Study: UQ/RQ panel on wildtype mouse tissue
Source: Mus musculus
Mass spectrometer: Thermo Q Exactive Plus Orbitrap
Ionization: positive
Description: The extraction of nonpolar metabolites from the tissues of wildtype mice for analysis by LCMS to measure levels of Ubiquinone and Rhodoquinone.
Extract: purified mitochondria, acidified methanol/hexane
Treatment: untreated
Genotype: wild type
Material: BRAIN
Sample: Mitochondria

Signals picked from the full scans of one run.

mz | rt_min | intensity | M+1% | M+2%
767.860 | 0.49 | 3.5e4 | - | -
828.548 | 0.49 | 1.2e5 | - | -
627.191 | 0.49 | 1.0e5 | - | -
757.866 | 0.49 | 8.6e4 | 69 | -
739.150 | 0.49 | 8.3e4 | - | -
962.590 | 0.49 | 7.7e4 | - | -
966.591 | 0.49 | 7.2e4 | 69 | -
958.592 | 0.49 | 6.8e4 | 76 | -
745.857 | 0.49 | 6.8e4 | - | -
668.257 | 0.49 | 4.3e4 | - | -
833.249 | 0.49 | 3.5e4 | - | -
746.363 | 0.49 | 2.9e4 | - | -
722.244 | 0.49 | 7.2e4 | - | -
641.207 | 0.49 | 5.5e4 | - | -
971.595 | 0.49 | 5.4e4 | 94 | -
880.580 | 0.49 | 4.8e4 | - | -
896.561 | 0.49 | 4.8e4 | - | -
749.873 | 0.49 | 4.7e4 | - | -
903.575 | 0.49 | 4.5e4 | - | -
602.825 | 0.49 | 4.5e4 | - | -
800.028 | 0.49 | 4.2e4 | - | -
744.258 | 0.49 | 4.2e4 | - | -
886.554 | 0.49 | 3.9e4 | - | -
609.188 | 0.49 | 3.1e4 | - | -
667.844 | 0.49 | 2.9e4 | - | -
884.548 | 0.49 | 1.1e5 | - | -
601.834 | 0.49 | 6.9e4 | - | -
609.831 | 0.49 | 6.0e4 | 78 | -
728.235 | 0.49 | 3.7e4 | - | -
622.238 | 0.49 | 3.2e4 | - | -
601.516 | 0.49 | 2.9e4 | - | -
775.265 | 0.49 | 1.3e5 | - | -
761.250 | 0.49 | 6.3e4 | - | -
876.563 | 0.49 | 5.8e4 | - | -
910.555 | 0.49 | 5.7e4 | - | -
890.578 | 0.49 | 4.4e4 | - | -
713.257 | 0.50 | 7.8e4 | - | -
673.226 | 0.50 | 3.8e4 | - | -
859.540 | 0.50 | 3.7e4 | - | -
660.219 | 0.50 | 3.5e4 | - | -
839.252 | 0.50 | 1.1e5 | - | -
679.187 | 0.50 | 5.8e4 | - | -
631.554 | 0.50 | 3.4e4 | - | -
691.175 | 0.50 | 9.2e4 | - | -
697.170 | 0.50 | 9.1e4 | - | -
633.190 | 0.50 | 6.9e4 | - | -
606.192 | 0.50 | 6.2e4 | - | -
963.357 | 0.50 | 6.0e4 | - | -
726.251 | 0.50 | 5.9e4 | - | -
680.200 | 0.50 | 3.4e4 | - | -
600.499 | 0.50 | 3.0e4 | - | -
757.267 | 0.50 | 1.2e5 | - | -
931.267 | 0.50 | 1.1e5 | - | -
674.243 | 0.50 | 8.0e4 | - | -
777.267 | 0.50 | 4.6e4 | - | -
756.255 | 0.51 | 9.6e4 | - | -
683.225 | 0.51 | 8.0e4 | - | -
696.755 | 0.51 | 7.2e4 | - | -
933.282 | 0.51 | 4.7e4 | - | -
819.315 | 0.51 | 1.2e5 | 42 | -
667.242 | 0.51 | 1.1e5 | 42 | -
880.335 | 0.51 | 1.1e5 | - | -
635.143 | 0.51 | 8.2e4 | - | -
737.558 | 0.51 | 7.9e4 | - | -
612.267 | 0.51 | 7.2e4 | - | -
816.297 | 0.51 | 6.9e4 | - | -
985.669 | 0.51 | 6.0e4 | - | -
902.329 | 0.51 | 4.9e4 | - | -
665.224 | 0.51 | 4.8e4 | - | -
892.459 | 0.51 | 4.2e4 | - | -
849.311 | 0.51 | 3.7e4 | - | -
854.823 | 0.51 | 1.2e5 | 140 | -
991.667 | 0.51 | 9.3e4 | - | -
857.326 | 0.51 | 8.2e4 | - | -
938.370 | 0.51 | 7.8e4 | 72 | -
997.374 | 0.51 | 7.1e4 | - | -
919.320 | 0.51 | 7.0e4 | - | -
704.243 | 0.51 | 6.0e4 | - | -
622.218 | 0.51 | 4.8e4 | - | -
829.290 | 0.51 | 4.4e4 | - | -
921.319 | 0.51 | 4.2e4 | - | -
964.636 | 0.51 | 4.0e4 | - | -
967.383 | 0.51 | 1.3e5 | 42 | -
958.641 | 0.51 | 1.3e5 | 31 | -
815.308 | 0.51 | 1.3e5 | - | -
988.643 | 0.51 | 1.0e5 | 55 | -
968.680 | 0.51 | 8.2e4 | 92 | -
796.326 | 0.51 | 7.2e4 | 77 | -
872.963 | 0.51 | 6.6e4 | - | -
967.886 | 0.51 | 6.5e4 | 86 | -
715.799 | 0.51 | 6.5e4 | - | -
986.643 | 0.51 | 5.6e4 | - | -
667.735 | 0.51 | 5.5e4 | 89 | -
675.228 | 0.51 | 5.0e4 | - | -
736.574 | 0.51 | 4.9e4 | - | -
861.315 | 0.51 | 1.1e5 | 54 | -
775.227 | 0.51 | 9.0e4 | - | -
980.856 | 0.51 | 8.9e4 | 108 | -
764.221 | 0.51 | 5.6e4 | - | -
980.023 | 0.51 | 5.0e4 | 244 | -
767.817 | 0.51 | 4.4e4 | - | -
998.677 | 0.51 | 4.3e4 | - | -
625.716 | 0.51 | 3.8e4 | - | -
772.896 | 0.51 | 3.2e4 | - | -
634.859 | 0.51 | 2.8e4 | - | -
715.098 | 0.52 | 1.1e5 | - | -
958.388 | 0.52 | 9.3e4 | 49 | -
625.204 | 0.52 | 9.0e4 | 33 | -
728.283 | 0.52 | 8.8e4 | 87 | -
992.006 | 0.52 | 8.5e4 | 65 | -
737.011 | 0.52 | 8.0e4 | 72 | -
732.331 | 0.52 | 6.2e4 | - | -
987.632 | 0.52 | 5.9e4 | - | -
749.532 | 0.52 | 5.5e4 | - | -
686.212 | 0.52 | 4.5e4 | - | -
617.725 | 0.52 | 4.3e4 | - | -
863.293 | 0.52 | 3.9e4 | - | -
676.230 | 0.52 | 3.9e4 | - | -
745.266 | 0.52 | 3.7e4 | - | -
872.470 | 0.52 | 3.5e4 | - | -
609.736 | 0.52 | 3.3e4 | - | -
765.908 | 0.52 | 3.0e4 | - | -
618.732 | 0.52 | 7.7e4 | 31 | -
972.669 | 0.52 | 7.1e4 | - | -
879.952 | 0.52 | 6.3e4 | 72 | -
970.668 | 0.52 | 5.3e4 | - | -
873.465 | 0.52 | 4.6e4 | - | -
802.682 | 0.52 | 4.5e4 | - | -
761.267 | 0.52 | 4.1e4 | - | -
767.211 | 0.52 | 1.3e5 | - | -
884.956 | 0.52 | 5.9e4 | - | -
999.006 | 0.52 | 5.9e4 | 101 | -
993.019 | 0.52 | 4.6e4 | 108 | -
636.327 | 0.52 | 8.6e4 | - | -
891.950 | 0.52 | 4.3e4 | - | -
637.339 | 0.52 | 4.3e4 | - | -
797.584 | 0.52 | 3.5e4 | - | -
992.663 | 0.52 | 3.4e4 | - | -
753.904 | 0.52 | 2.7e4 | - | -
781.278 | 0.52 | 4.3e4 | - | -
738.554 | 0.52 | 3.5e4 | - | -
738.514 | 0.52 | 3.3e4 | - | -
962.628 | 0.52 | 3.1e4 | - | -
619.167 | 0.53 | 6.9e4 | - | -
802.704 | 0.53 | 4.9e4 | - | -
749.519 | 0.53 | 7.7e4 | - | -
859.533 | 0.53 | 3.9e4 | - | -
701.254 | 0.53 | 3.6e4 | - | -
926.754 | 0.53 | 1.2e5 | - | -
791.207 | 0.53 | 7.5e4 | - | -
686.199 | 0.53 | 6.5e4 | 65 | -
793.237 | 0.53 | 4.1e4 | - | -
725.524 | 0.53 | 3.2e4 | - | -
858.733 | 0.53 | 3.1e4 | - | -
818.712 | 0.53 | 2.9e4 | - | -
605.201 | 0.53 | 1.1e5 | - | -
902.749 | 0.53 | 6.9e4 | - | -
884.537 | 0.53 | 5.9e4 | - | -
902.572 | 0.53 | 5.6e4 | - | -
886.547 | 0.53 | 4.1e4 | - | -
868.477 | 0.53 | 4.1e4 | - | -
898.725 | 0.53 | 3.4e4 | 69 | -
633.187 | 0.53 | 3.3e4 | - | -
780.278 | 0.53 | 3.2e4 | - | -
700.529 | 0.53 | 2.9e4 | - | -
772.576 | 0.54 | 7.2e4 | - | -
838.548 | 0.54 | 6.9e4 | - | -
854.573 | 0.54 | 4.6e4 | - | -
671.117 | 0.54 | 2.7e4 | - | -
684.206 | 0.54 | 9.9e4 | - | -
765.259 | 0.54 | 8.0e4 | 37 | -
611.190 | 0.54 | 7.4e4 | - | -
736.584 | 0.54 | 6.1e4 | - | -
890.584 | 0.54 | 5.1e4 | - | -
804.560 | 0.54 | 3.9e4 | - | -
816.550 | 0.54 | 3.6e4 | - | -
822.471 | 0.54 | 3.1e4 | - | -
776.321 | 0.54 | 3.0e4 | - | -
685.200 | 0.54 | 7.3e4 | - | -
657.235 | 0.54 | 6.1e4 | - | -
876.561 | 0.54 | 5.8e4 | - | -
880.604 | 0.54 | 5.1e4 | - | -
805.268 | 0.54 | 4.8e4 | - | -
828.546 | 0.54 | 3.4e4 | - | -
903.573 | 0.54 | 3.4e4 | - | -
606.201 | 0.54 | 3.2e4 | - | -
643.216 | 0.54 | 3.0e4 | - | -
702.262 | 0.54 | 3.0e4 | - | -
725.245 | 0.54 | 8.3e4 | 41 | -
868.467 | 0.54 | 3.4e4 | 60 | -
781.253 | 0.54 | 3.1e4 | - | -
743.204 | 0.55 | 1.1e5 | 28 | 41
649.192 | 0.55 | 4.2e4 | - | -
729.217 | 0.55 | 4.0e4 | - | -
664.210 | 0.55 | 3.1e4 | - | -
689.210 | 0.55 | 5.2e4 | - | -
761.220 | 0.55 | 3.8e4 | - | -
703.233 | 0.55 | 3.6e4 | 35 | -
681.220 | 0.55 | 3.1e4 | - | -
721.235 | 0.55 | 2.8e4 | - | -
